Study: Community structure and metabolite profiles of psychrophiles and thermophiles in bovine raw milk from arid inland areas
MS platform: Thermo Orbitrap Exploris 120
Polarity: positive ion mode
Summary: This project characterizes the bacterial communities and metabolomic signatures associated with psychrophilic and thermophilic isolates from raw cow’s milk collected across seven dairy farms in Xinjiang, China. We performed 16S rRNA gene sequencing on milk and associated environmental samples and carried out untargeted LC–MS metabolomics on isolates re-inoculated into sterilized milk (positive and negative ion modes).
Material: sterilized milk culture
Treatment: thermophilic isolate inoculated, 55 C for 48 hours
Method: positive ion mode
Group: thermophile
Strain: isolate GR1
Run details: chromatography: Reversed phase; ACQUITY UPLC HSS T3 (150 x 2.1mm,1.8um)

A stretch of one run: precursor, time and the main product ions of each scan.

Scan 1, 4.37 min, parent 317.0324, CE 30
163.817 Th / 54
215.870 Th / 58
227.086 Th / 64
273.045 Th / 100

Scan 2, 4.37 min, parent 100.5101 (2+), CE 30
55.055 Th / 8
58.135 Th / 8
59.061 Th / 100
60.045 Th / 11
64.889 Th / 7
67.510 Th / 9
70.013 Th / 9
79.018 Th / 27
90.526 Th / 10

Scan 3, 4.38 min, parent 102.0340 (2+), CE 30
56.965 Th / 18
58.505 Th / 7
59.061 Th / 10
67.510 Th / 14
70.013 Th / 35
79.018 Th / 100
81.521 Th / 6
85.028 Th / 5
88.023 Th / 20
90.526 Th / 25

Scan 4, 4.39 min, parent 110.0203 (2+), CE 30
77.999 Th / 45
87.004 Th / 100
88.004 Th / 7
89.507 Th / 54
98.512 Th / 56
99.512 Th / 8
110.020 Th / 45
113.964 Th / 26
131.974 Th / 16
154.991 Th / 9

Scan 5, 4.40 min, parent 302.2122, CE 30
79.988 Th / 5
240.964 Th / 6
263.982 Th / 11
302.212 Th / 100

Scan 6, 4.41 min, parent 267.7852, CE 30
143.095 Th / 49
193.140 Th / 56
202.109 Th / 100

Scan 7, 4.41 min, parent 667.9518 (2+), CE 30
184.171 Th / 91
202.109 Th / 64
226.775 Th / 61
240.639 Th / 60
284.183 Th / 78
476.318 Th / 100
517.365 Th / 70
709.125 Th / 70
868.548 Th / 82

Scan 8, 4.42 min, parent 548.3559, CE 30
110.072 Th / 100
223.156 Th / 32
237.135 Th / 57
270.283 Th / 22
332.207 Th / 32
336.204 Th / 32
350.220 Th / 44
388.056 Th / 23
407.275 Th / 30

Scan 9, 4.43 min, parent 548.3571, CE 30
58.084 Th / 23
110.072 Th / 100
223.157 Th / 39
237.135 Th / 40
251.152 Th / 33
332.210 Th / 39
336.204 Th / 23
350.221 Th / 31
435.271 Th / 23
449.286 Th / 26

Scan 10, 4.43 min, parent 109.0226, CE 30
42.034 Th / 19
77.001 Th / 4
77.999 Th / 34
86.007 Th / 9
87.004 Th / 100
96.010 Th / 5

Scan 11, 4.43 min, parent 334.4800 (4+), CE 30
139.082 Th / 36
143.095 Th / 47
150.131 Th / 34
157.886 Th / 34
193.140 Th / 57
202.109 Th / 100
243.879 Th / 38
284.685 Th / 48
302.196 Th / 50
582.073 Th / 40

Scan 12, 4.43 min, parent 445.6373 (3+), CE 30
202.107 Th / 77
218.410 Th / 70
259.683 Th / 71
284.685 Th / 85
334.730 Th / 100
433.810 Th / 70
462.444 Th / 74
561.101 Th / 72
585.384 Th / 81
1254.772 Th / 82

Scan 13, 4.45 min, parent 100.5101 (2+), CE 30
49.079 Th / 7
50.326 Th / 7
55.018 Th / 9
59.061 Th / 100
60.045 Th / 15
79.018 Th / 26
90.526 Th / 8
105.025 Th / 6
128.255 Th / 7
172.676 Th / 6

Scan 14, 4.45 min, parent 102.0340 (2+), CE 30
56.965 Th / 19
58.505 Th / 8
59.060 Th / 8
67.510 Th / 13
70.013 Th / 33
79.018 Th / 100
81.521 Th / 11
88.023 Th / 24
90.526 Th / 27
99.531 Th / 6

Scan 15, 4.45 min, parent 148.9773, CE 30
99.042 Th / 14
108.045 Th / 24
121.029 Th / 100
121.039 Th / 27
126.972 Th / 50

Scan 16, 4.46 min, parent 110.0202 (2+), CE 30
77.999 Th / 47
87.004 Th / 100
88.004 Th / 8
89.507 Th / 55
98.512 Th / 57
99.512 Th / 8
110.020 Th / 45
113.964 Th / 27
131.975 Th / 16
154.991 Th / 9

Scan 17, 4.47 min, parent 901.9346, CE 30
277.658 Th / 94
279.460 Th / 100

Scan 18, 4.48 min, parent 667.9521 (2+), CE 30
184.170 Th / 100
202.109 Th / 90
312.493 Th / 68
375.768 Th / 91
385.267 Th / 83
528.013 Th / 67
571.669 Th / 75
572.184 Th / 85

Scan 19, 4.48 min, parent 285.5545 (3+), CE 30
102.091 Th / 55
123.117 Th / 100
137.518 Th / 26
166.990 Th / 27
202.108 Th / 42
236.196 Th / 46
270.281 Th / 29
388.307 Th / 41
846.387 Th / 30

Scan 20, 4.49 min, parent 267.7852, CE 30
193.141 Th / 85
196.917 Th / 30
202.108 Th / 100
242.283 Th / 33
246.960 Th / 32

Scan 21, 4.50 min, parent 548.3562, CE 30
77.589 Th / 69
78.243 Th / 82
102.092 Th / 100
110.072 Th / 95
166.064 Th / 67

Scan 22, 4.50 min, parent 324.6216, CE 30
190.626 Th / 45
193.140 Th / 46
202.109 Th / 100
227.945 Th / 44
251.014 Th / 39

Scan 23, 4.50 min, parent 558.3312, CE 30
171.150 Th / 28
187.123 Th / 9
204.103 Th / 36
216.103 Th / 17
233.129 Th / 43
234.132 Th / 5
332.198 Th / 100
333.200 Th / 10
346.213 Th / 19
360.192 Th / 21

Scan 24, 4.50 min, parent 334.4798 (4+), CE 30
143.095 Th / 56
160.079 Th / 42
193.141 Th / 39
202.108 Th / 100
202.633 Th / 37
321.532 Th / 37
977.152 Th / 40

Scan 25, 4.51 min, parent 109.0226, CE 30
42.034 Th / 20
68.994 Th / 2
77.001 Th / 3
77.999 Th / 38
86.007 Th / 10
87.004 Th / 100
96.010 Th / 4

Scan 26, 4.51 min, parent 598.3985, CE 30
68.905 Th / 3
114.128 Th / 100
115.131 Th / 6
316.204 Th / 3
316.857 Th / 2
402.390 Th / 3

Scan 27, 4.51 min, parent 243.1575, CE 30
62.647 Th / 11
86.423 Th / 10
103.544 Th / 11
113.077 Th / 10
128.192 Th / 11
140.142 Th / 10
150.412 Th / 10
157.380 Th / 12
243.158 Th / 100

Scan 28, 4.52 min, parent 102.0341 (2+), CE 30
56.965 Th / 20
58.505 Th / 6
59.061 Th / 10
67.510 Th / 13
70.013 Th / 41
79.018 Th / 100
81.521 Th / 10
88.023 Th / 24
90.526 Th / 27
102.034 Th / 6

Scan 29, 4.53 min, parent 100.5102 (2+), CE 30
59.061 Th / 100
60.045 Th / 14
67.511 Th / 8
69.356 Th / 8
70.013 Th / 17
72.044 Th / 8
79.018 Th / 31
84.453 Th / 7
88.024 Th / 13
196.251 Th / 8

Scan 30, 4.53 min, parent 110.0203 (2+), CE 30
77.999 Th / 46
87.004 Th / 100
88.004 Th / 7
89.507 Th / 53
98.512 Th / 56
99.512 Th / 8
110.020 Th / 42
113.964 Th / 27
131.975 Th / 15
154.991 Th / 8

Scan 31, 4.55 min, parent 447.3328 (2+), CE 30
101.037 Th / 15
140.144 Th / 100
311.067 Th / 17
357.508 Th / 16

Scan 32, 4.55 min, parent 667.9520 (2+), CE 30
184.171 Th / 100
202.108 Th / 100
223.189 Th / 70
265.382 Th / 63
375.768 Th / 88
385.272 Th / 64
476.322 Th / 74
476.823 Th / 62

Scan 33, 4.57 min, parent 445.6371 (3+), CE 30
202.108 Th / 100
271.558 Th / 66
284.687 Th / 67
334.731 Th / 75
485.289 Th / 69
585.374 Th / 99

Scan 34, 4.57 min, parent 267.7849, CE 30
58.038 Th / 39
81.070 Th / 58
84.081 Th / 41
102.092 Th / 46
123.117 Th / 100
199.089 Th / 36
202.107 Th / 61
205.922 Th / 32

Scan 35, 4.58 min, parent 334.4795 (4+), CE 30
143.095 Th / 64
193.139 Th / 65
197.971 Th / 37
202.108 Th / 100
290.804 Th / 40
329.718 Th / 45
385.607 Th / 39
623.045 Th / 42
914.427 Th / 40
1310.991 Th / 39

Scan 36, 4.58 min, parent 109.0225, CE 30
42.034 Th / 20
77.001 Th / 3
77.999 Th / 38
86.007 Th / 9
87.004 Th / 100
96.010 Th / 4

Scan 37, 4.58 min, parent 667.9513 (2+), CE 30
184.170 Th / 100
259.468 Th / 60
409.043 Th / 64
577.064 Th / 73
719.411 Th / 71
768.464 Th / 88
1151.740 Th / 99

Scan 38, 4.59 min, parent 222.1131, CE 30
58.065 Th / 45
83.973 Th / 41
119.049 Th / 92
163.040 Th / 100
177.128 Th / 80
178.124 Th / 64
222.112 Th / 68

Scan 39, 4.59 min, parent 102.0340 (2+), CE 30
56.965 Th / 19
58.505 Th / 6
59.061 Th / 11
67.510 Th / 14
70.013 Th / 43
79.018 Th / 100
81.521 Th / 11
88.023 Th / 27
90.526 Th / 29
99.531 Th / 6

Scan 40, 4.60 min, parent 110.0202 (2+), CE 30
77.999 Th / 45
87.004 Th / 100
88.004 Th / 7
89.507 Th / 51
98.512 Th / 56
99.512 Th / 7
110.020 Th / 41
113.964 Th / 27
131.975 Th / 15
154.991 Th / 8

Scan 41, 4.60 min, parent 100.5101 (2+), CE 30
47.962 Th / 8
55.018 Th / 8
55.486 Th / 6
56.852 Th / 6
56.965 Th / 6
59.061 Th / 100
60.045 Th / 14
70.013 Th / 10
79.018 Th / 19
88.023 Th / 8

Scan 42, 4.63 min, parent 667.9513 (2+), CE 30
182.909 Th / 55
184.171 Th / 100
188.135 Th / 61
202.107 Th / 66
206.509 Th / 61
375.770 Th / 72
385.269 Th / 81
1033.329 Th / 62

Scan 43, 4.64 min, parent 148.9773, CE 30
108.044 Th / 24
121.029 Th / 100
126.972 Th / 96

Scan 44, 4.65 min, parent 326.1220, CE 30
58.000 Th / 21
78.948 Th / 26
130.482 Th / 24
231.602 Th / 24
326.121 Th / 100

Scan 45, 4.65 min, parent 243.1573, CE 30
51.531 Th / 5
71.278 Th / 5
78.993 Th / 5
85.773 Th / 5
112.313 Th / 4
128.607 Th / 5
220.969 Th / 5
243.157 Th / 100

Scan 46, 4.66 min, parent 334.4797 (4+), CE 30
149.540 Th / 45
202.109 Th / 100
249.912 Th / 40
813.733 Th / 42
892.459 Th / 40

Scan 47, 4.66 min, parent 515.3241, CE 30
114.128 Th / 100
115.132 Th / 3

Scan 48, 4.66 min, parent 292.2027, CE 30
74.931 Th / 21
123.118 Th / 24
209.129 Th / 31
292.201 Th / 100

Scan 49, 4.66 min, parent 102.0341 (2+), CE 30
56.965 Th / 23
58.505 Th / 9
59.061 Th / 10
67.510 Th / 11
70.013 Th / 41
79.018 Th / 100
81.521 Th / 12
88.023 Th / 21
90.526 Th / 33
99.531 Th / 6

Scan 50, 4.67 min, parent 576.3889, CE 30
67.054 Th / 64
110.072 Th / 100
118.020 Th / 60
223.158 Th / 69
351.013 Th / 54
422.701 Th / 57

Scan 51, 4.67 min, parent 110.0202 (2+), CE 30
77.999 Th / 46
87.004 Th / 100
88.004 Th / 7
89.507 Th / 53
98.512 Th / 54
99.512 Th / 7
110.020 Th / 38
113.964 Th / 27
131.975 Th / 15
154.991 Th / 8

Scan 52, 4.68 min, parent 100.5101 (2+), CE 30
56.965 Th / 6
59.060 Th / 100
70.013 Th / 7
70.785 Th / 6
79.018 Th / 32
94.323 Th / 6
103.967 Th / 5
119.284 Th / 6
127.242 Th / 6
136.251 Th / 6

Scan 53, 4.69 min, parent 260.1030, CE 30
81.070 Th / 12
98.097 Th / 24
123.117 Th / 10
156.139 Th / 100
260.104 Th / 49

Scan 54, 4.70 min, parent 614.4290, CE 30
114.085 Th / 5
114.128 Th / 100
171.110 Th / 5
173.061 Th / 5
181.183 Th / 4
323.132 Th / 5

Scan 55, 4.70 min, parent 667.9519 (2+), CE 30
184.170 Th / 100
202.107 Th / 98
292.665 Th / 61
366.693 Th / 66
385.271 Th / 63
390.478 Th / 65
585.381 Th / 72

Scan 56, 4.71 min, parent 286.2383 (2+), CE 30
62.060 Th / 21
81.070 Th / 17
102.092 Th / 100
123.117 Th / 45
145.050 Th / 21
270.280 Th / 35
271.283 Th / 10
388.307 Th / 89
389.311 Th / 20
510.415 Th / 10

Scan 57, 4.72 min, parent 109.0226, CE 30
42.034 Th / 20
68.994 Th / 2
77.001 Th / 3
77.999 Th / 40
86.007 Th / 9
87.004 Th / 100
96.010 Th / 3

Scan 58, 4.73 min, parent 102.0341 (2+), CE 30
56.965 Th / 20
58.505 Th / 8
59.060 Th / 12
67.510 Th / 13
70.013 Th / 35
79.018 Th / 100
81.521 Th / 13
88.023 Th / 25
90.526 Th / 31
102.034 Th / 6

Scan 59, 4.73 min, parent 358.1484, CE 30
60.216 Th / 22
62.209 Th / 20
64.231 Th / 22
75.743 Th / 21
96.728 Th / 20
138.715 Th / 19
149.385 Th / 19
267.339 Th / 19
287.616 Th / 20
358.148 Th / 100

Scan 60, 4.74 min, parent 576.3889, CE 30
81.070 Th / 46
95.086 Th / 51
110.072 Th / 100
227.177 Th / 67
237.135 Th / 59
251.149 Th / 45
346.223 Th / 45
350.220 Th / 89
435.311 Th / 51
463.304 Th / 52

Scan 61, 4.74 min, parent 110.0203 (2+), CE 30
77.999 Th / 43
87.004 Th / 100
88.004 Th / 7
89.507 Th / 48
98.512 Th / 53
99.512 Th / 7
110.020 Th / 35
113.964 Th / 26
131.975 Th / 13
154.991 Th / 7

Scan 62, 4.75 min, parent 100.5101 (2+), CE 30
47.895 Th / 6
59.061 Th / 100
60.045 Th / 10
70.013 Th / 7
72.044 Th / 6
79.018 Th / 24
90.526 Th / 7
117.162 Th / 5
151.214 Th / 6
176.589 Th / 5

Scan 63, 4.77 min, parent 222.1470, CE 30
54.980 Th / 34
58.065 Th / 100
58.087 Th / 34
119.049 Th / 69
163.040 Th / 80
178.124 Th / 62
222.149 Th / 66

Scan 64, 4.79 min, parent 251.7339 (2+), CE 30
57.070 Th / 27
58.065 Th / 8
123.117 Th / 11
155.975 Th / 8
159.126 Th / 12
195.671 Th / 100
196.173 Th / 18
245.109 Th / 7
373.308 Th / 31
390.335 Th / 31

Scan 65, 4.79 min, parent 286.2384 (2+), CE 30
65.571 Th / 30
81.071 Th / 25
102.092 Th / 91
123.117 Th / 57
154.329 Th / 22
270.280 Th / 69
388.308 Th / 100
389.307 Th / 24

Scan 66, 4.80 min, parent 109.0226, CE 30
42.034 Th / 19
68.993 Th / 2
77.001 Th / 4
77.999 Th / 35
86.007 Th / 10
87.004 Th / 100
96.010 Th / 4

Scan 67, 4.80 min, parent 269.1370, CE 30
80.320 Th / 17
104.167 Th / 16
186.302 Th / 15
197.775 Th / 16
269.138 Th / 100

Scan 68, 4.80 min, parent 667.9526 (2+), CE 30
184.170 Th / 83
207.940 Th / 81
250.144 Th / 86
517.358 Th / 100

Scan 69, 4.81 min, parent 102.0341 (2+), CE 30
56.965 Th / 21
58.505 Th / 7
59.061 Th / 13
67.510 Th / 13
70.013 Th / 38
79.018 Th / 100
81.521 Th / 12
88.023 Th / 22
90.526 Th / 34
102.034 Th / 8

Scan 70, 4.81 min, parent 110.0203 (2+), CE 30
77.999 Th / 45
87.004 Th / 100
88.004 Th / 7
89.507 Th / 55
98.512 Th / 60
99.512 Th / 7
110.020 Th / 46
113.964 Th / 28
131.975 Th / 15
154.991 Th / 8

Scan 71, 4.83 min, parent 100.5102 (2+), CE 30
56.965 Th / 7
59.061 Th / 100
60.045 Th / 11
70.013 Th / 8
70.685 Th / 4
76.771 Th / 5
79.018 Th / 19
90.526 Th / 4
164.700 Th / 5
198.858 Th / 5

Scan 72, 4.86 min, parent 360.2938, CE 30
62.060 Th / 22
102.092 Th / 100
149.064 Th / 35
360.295 Th / 17

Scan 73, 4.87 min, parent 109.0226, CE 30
42.034 Th / 20
68.994 Th / 2
77.001 Th / 4
77.999 Th / 43
86.007 Th / 10
87.004 Th / 100
96.010 Th / 3

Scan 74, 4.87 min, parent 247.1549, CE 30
70.076 Th / 11
74.005 Th / 16
124.087 Th / 100

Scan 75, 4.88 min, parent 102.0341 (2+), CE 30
56.965 Th / 21
58.505 Th / 10
59.061 Th / 13
67.510 Th / 14
70.013 Th / 40
79.018 Th / 100
81.521 Th / 14
88.023 Th / 23
90.526 Th / 38
102.034 Th / 10

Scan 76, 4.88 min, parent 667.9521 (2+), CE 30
143.109 Th / 89
184.966 Th / 88
305.978 Th / 92
354.481 Th / 100

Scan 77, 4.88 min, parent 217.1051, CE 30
49.399 Th / 16
49.421 Th / 14
62.911 Th / 17
70.989 Th / 17
72.526 Th / 14
73.339 Th / 14
73.772 Th / 15
84.222 Th / 15
140.523 Th / 15
217.104 Th / 100

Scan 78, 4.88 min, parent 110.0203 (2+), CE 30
77.999 Th / 46
87.004 Th / 100
88.004 Th / 7
89.507 Th / 56
98.512 Th / 60
99.512 Th / 7
110.020 Th / 47
113.964 Th / 29
131.975 Th / 14
154.991 Th / 9

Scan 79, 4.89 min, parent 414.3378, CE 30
69.388 Th / 13
104.252 Th / 10
167.313 Th / 11
181.599 Th / 11
240.423 Th / 11
364.161 Th / 12
414.338 Th / 100

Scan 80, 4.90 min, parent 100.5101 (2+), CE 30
51.813 Th / 5
59.061 Th / 100
60.045 Th / 13
73.532 Th / 5
73.621 Th / 5
79.018 Th / 20
90.526 Th / 11
103.059 Th / 6
125.162 Th / 5
169.190 Th / 5

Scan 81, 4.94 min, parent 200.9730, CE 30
46.869 Th / 92
48.499 Th / 82
66.481 Th / 96
66.652 Th / 85
102.995 Th / 95
130.318 Th / 86
162.733 Th / 100

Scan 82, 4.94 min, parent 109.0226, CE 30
42.034 Th / 20
68.993 Th / 2
77.001 Th / 3
77.999 Th / 39
86.007 Th / 8
87.004 Th / 100
96.010 Th / 3

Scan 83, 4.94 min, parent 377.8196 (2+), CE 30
84.081 Th / 36
98.391 Th / 10
102.092 Th / 46
123.117 Th / 35
234.178 Th / 100
234.681 Th / 35
243.279 Th / 11
284.187 Th / 31
302.197 Th / 52
424.305 Th / 11

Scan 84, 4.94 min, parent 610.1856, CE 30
73.047 Th / 49
91.057 Th / 28
221.086 Th / 30
239.097 Th / 59
240.099 Th / 23
281.050 Th / 23
285.013 Th / 81
299.062 Th / 39
355.073 Th / 100
356.070 Th / 30

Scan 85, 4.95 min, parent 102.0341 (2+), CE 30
56.965 Th / 20
58.505 Th / 7
59.061 Th / 14
67.510 Th / 14
70.013 Th / 36
79.018 Th / 100
81.521 Th / 13
88.023 Th / 20
90.526 Th / 34
102.034 Th / 9

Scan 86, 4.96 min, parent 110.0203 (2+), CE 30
77.999 Th / 46
87.004 Th / 100
88.004 Th / 7
89.507 Th / 54
98.512 Th / 58
99.512 Th / 8
110.020 Th / 45
113.964 Th / 27
131.975 Th / 14
154.991 Th / 8

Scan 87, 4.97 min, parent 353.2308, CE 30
53.355 Th / 12
62.280 Th / 11
84.615 Th / 11
84.750 Th / 11
88.373 Th / 10
103.075 Th / 34
116.484 Th / 13
200.863 Th / 11
215.439 Th / 11
353.231 Th / 100

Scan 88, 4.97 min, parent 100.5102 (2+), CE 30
59.061 Th / 100
60.045 Th / 12
79.018 Th / 13
83.902 Th / 5
88.023 Th / 10
88.154 Th / 4
112.429 Th / 4
132.860 Th / 5
161.117 Th / 5

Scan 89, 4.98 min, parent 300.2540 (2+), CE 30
80.422 Th / 14
82.384 Th / 14
102.092 Th / 99
123.117 Th / 27
145.050 Th / 16
188.693 Th / 14
298.310 Th / 26
416.338 Th / 100
417.342 Th / 24
538.443 Th / 20

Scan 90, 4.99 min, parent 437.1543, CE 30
303.677 Th / 36
312.816 Th / 34
369.134 Th / 35
419.149 Th / 36
437.157 Th / 100

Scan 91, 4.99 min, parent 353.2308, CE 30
103.076 Th / 43
126.129 Th / 12
163.113 Th / 18
294.243 Th / 31
308.900 Th / 24
353.230 Th / 100

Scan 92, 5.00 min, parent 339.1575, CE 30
57.070 Th / 17
69.070 Th / 26
81.070 Th / 13
83.086 Th / 12
95.086 Th / 13
97.101 Th / 15
148.171 Th / 13
245.757 Th / 11
339.158 Th / 100

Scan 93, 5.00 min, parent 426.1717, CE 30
133.127 Th / 42
211.155 Th / 55
224.051 Th / 89
262.067 Th / 100
263.073 Th / 44
280.078 Th / 64
362.161 Th / 63

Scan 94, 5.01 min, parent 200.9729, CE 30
76.885 Th / 76
102.092 Th / 85
114.972 Th / 100

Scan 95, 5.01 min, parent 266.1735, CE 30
52.790 Th / 69
81.225 Th / 81
82.548 Th / 82
160.317 Th / 70
266.176 Th / 100

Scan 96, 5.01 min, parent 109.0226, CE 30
42.034 Th / 20
68.993 Th / 2
77.001 Th / 3
77.999 Th / 41
86.007 Th / 9
87.004 Th / 100
96.010 Th / 3
109.023 Th / 2

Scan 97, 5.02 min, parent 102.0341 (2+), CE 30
56.965 Th / 23
58.505 Th / 9
59.061 Th / 17
67.510 Th / 13
70.013 Th / 37
79.018 Th / 100
81.521 Th / 14
88.023 Th / 22
90.526 Th / 31
102.034 Th / 10

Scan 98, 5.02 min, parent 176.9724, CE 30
40.952 Th / 67
55.037 Th / 67
73.953 Th / 69
88.022 Th / 100
114.972 Th / 74

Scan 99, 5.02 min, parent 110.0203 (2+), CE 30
77.999 Th / 45
87.004 Th / 100
88.004 Th / 8
89.507 Th / 55
98.512 Th / 61
99.512 Th / 9
110.020 Th / 48
113.964 Th / 27
131.975 Th / 14
154.991 Th / 8

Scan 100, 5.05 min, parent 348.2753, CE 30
73.556 Th / 87
263.904 Th / 100

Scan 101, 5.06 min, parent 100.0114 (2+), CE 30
52.980 Th / 6
59.061 Th / 100
60.045 Th / 14
60.162 Th / 6
83.050 Th / 6
95.692 Th / 7
127.223 Th / 7
131.152 Th / 7
165.296 Th / 6
165.557 Th / 6

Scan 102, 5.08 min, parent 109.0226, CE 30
42.034 Th / 22
68.994 Th / 2
77.001 Th / 4
77.999 Th / 40
86.007 Th / 10
87.004 Th / 100
96.010 Th / 4
109.023 Th / 2

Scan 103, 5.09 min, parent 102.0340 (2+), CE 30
56.965 Th / 24
59.061 Th / 22
67.510 Th / 16
70.013 Th / 40
79.018 Th / 100
81.521 Th / 14
88.023 Th / 28
90.526 Th / 38
99.532 Th / 9
102.034 Th / 13

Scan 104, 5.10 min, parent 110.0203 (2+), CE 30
77.999 Th / 46
87.004 Th / 100
88.004 Th / 9
89.507 Th / 57
98.512 Th / 62
99.512 Th / 11
110.020 Th / 49
113.964 Th / 28
131.975 Th / 14
154.991 Th / 9

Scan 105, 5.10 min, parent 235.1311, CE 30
86.097 Th / 100
113.966 Th / 7
235.133 Th / 29

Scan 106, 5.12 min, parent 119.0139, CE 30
58.065 Th / 10
59.073 Th / 15
72.081 Th / 100
73.085 Th / 6

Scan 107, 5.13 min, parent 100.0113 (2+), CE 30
59.061 Th / 100
60.045 Th / 13
62.575 Th / 6
66.810 Th / 6
67.729 Th / 6
71.763 Th / 6
87.959 Th / 6
88.928 Th / 6
179.594 Th / 7
197.958 Th / 6

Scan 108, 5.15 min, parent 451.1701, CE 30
50.966 Th / 18
115.898 Th / 19
166.885 Th / 20
166.908 Th / 23
240.233 Th / 100
377.139 Th / 34
451.169 Th / 96

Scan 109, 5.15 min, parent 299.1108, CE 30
74.992 Th / 28
236.000 Th / 31
243.295 Th / 29
285.709 Th / 31
299.111 Th / 100

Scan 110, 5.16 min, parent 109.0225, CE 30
42.034 Th / 23
68.993 Th / 2
77.001 Th / 4
77.999 Th / 41
86.007 Th / 10
87.004 Th / 100
96.010 Th / 4

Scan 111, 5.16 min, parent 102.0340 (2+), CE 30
56.965 Th / 20
58.505 Th / 8
59.061 Th / 27
67.510 Th / 8
70.013 Th / 42
79.018 Th / 100
81.521 Th / 19
88.023 Th / 27
90.526 Th / 37
102.034 Th / 9

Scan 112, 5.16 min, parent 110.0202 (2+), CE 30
77.999 Th / 44
87.004 Th / 100
88.004 Th / 10
89.507 Th / 57
98.512 Th / 66
99.512 Th / 12
110.020 Th / 53
113.964 Th / 29
131.975 Th / 14
154.991 Th / 9

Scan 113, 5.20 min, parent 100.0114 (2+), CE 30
59.061 Th / 100
60.045 Th / 14
91.032 Th / 6
113.423 Th / 6

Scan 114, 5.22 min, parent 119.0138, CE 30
58.065 Th / 8
59.073 Th / 12
72.081 Th / 100
92.050 Th / 6

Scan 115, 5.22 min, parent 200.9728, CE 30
57.070 Th / 100
93.857 Th / 58
113.969 Th / 63
114.973 Th / 77
170.997 Th / 58

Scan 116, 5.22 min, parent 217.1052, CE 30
48.733 Th / 12
54.241 Th / 17
80.009 Th / 11
85.681 Th / 15
133.743 Th / 11
217.105 Th / 100

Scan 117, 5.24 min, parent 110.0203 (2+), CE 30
77.999 Th / 47
87.004 Th / 100
88.004 Th / 12
89.507 Th / 63
98.512 Th / 66
99.512 Th / 15
110.020 Th / 59
113.964 Th / 29
131.975 Th / 14
154.991 Th / 10

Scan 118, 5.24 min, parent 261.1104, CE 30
57.070 Th / 24
58.065 Th / 24
123.118 Th / 13
132.103 Th / 15
189.092 Th / 11
189.161 Th / 21
192.962 Th / 11
196.782 Th / 13
242.249 Th / 18
261.109 Th / 100
